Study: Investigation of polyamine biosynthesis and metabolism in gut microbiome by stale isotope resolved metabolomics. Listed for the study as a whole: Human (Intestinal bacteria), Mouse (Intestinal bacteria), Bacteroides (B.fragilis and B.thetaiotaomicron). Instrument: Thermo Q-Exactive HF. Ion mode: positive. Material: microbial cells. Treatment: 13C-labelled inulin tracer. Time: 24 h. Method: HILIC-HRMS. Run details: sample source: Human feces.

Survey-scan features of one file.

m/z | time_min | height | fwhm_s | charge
100.076 | 9.36 | 2.1e6 | 6 | 1
74.097 | 9.36 | 2.0e6 | 16 | -
103.125 | 9.36 | 4.0e5 | 3 | -
118.082 | 9.36 | 2.6e5 | 9 | -
116.144 | 9.36 | 1.7e6 | 3 | 1
371.101 | 9.36 | 8.5e5 | 2 | 1
128.072 | 9.36 | 2.8e5 | 5 | -
84.045 | 9.37 | 2.6e6 | 7 | 1
171.149 | 9.37 | 2.2e6 | 108 | 1
136.021 | 9.37 | 2.1e6 | 59 | 1
261.242 | 9.37 | 1.8e6 | 11 | 1
139.112 | 9.37 | 1.1e6 | 4 | -
391.284 | 9.37 | 9.8e5 | 2 | 1
214.090 | 9.37 | 9.4e5 | 2 | -
278.269 | 9.37 | 9.2e5 | 198 | -
308.279 | 9.37 | 6.7e5 | 2 | -
153.127 | 9.37 | 6.5e5 | 5 | -
159.065 | 9.37 | 4.4e5 | 10 | -
132.077 | 9.37 | 4.0e5 | 12 | 1
259.092 | 9.37 | 3.9e5 | 9 | -
199.180 | 9.37 | 3.4e5 | 2 | -
308.243 | 9.37 | 3.4e5 | 2 | -
173.165 | 9.37 | 3.1e5 | 13 | -
322.295 | 9.37 | 3.1e5 | 8 | -
211.107 | 9.37 | 3.0e5 | 11 | -
122.587 | 9.37 | 2.7e5 | 7 | -
222.107 | 9.37 | 2.6e5 | 7 | -
291.216 | 9.37 | 2.5e5 | 2 | -
206.067 | 9.37 | 2.4e5 | 2 | -
137.059 | 9.37 | 2.2e5 | 3 | -
128.107 | 9.37 | 2.1e5 | 4 | -
106.087 | 9.37 | 1.4e6 | 4 | -
319.197 | 9.37 | 3.7e5 | 12 | -
349.208 | 9.37 | 2.4e5 | 4 | -
204.134 | 9.37 | 2.1e5 | 2 | -
80.050 | 9.38 | 1.7e6 | 2 | -
347.203 | 9.40 | 2.6e5 | 8 | -
119.090 | 9.41 | 1.1e6 | 1 | -
116.144 | 9.42 | 1.5e6 | 3 | -
103.125 | 9.42 | 3.2e5 | 2 | -
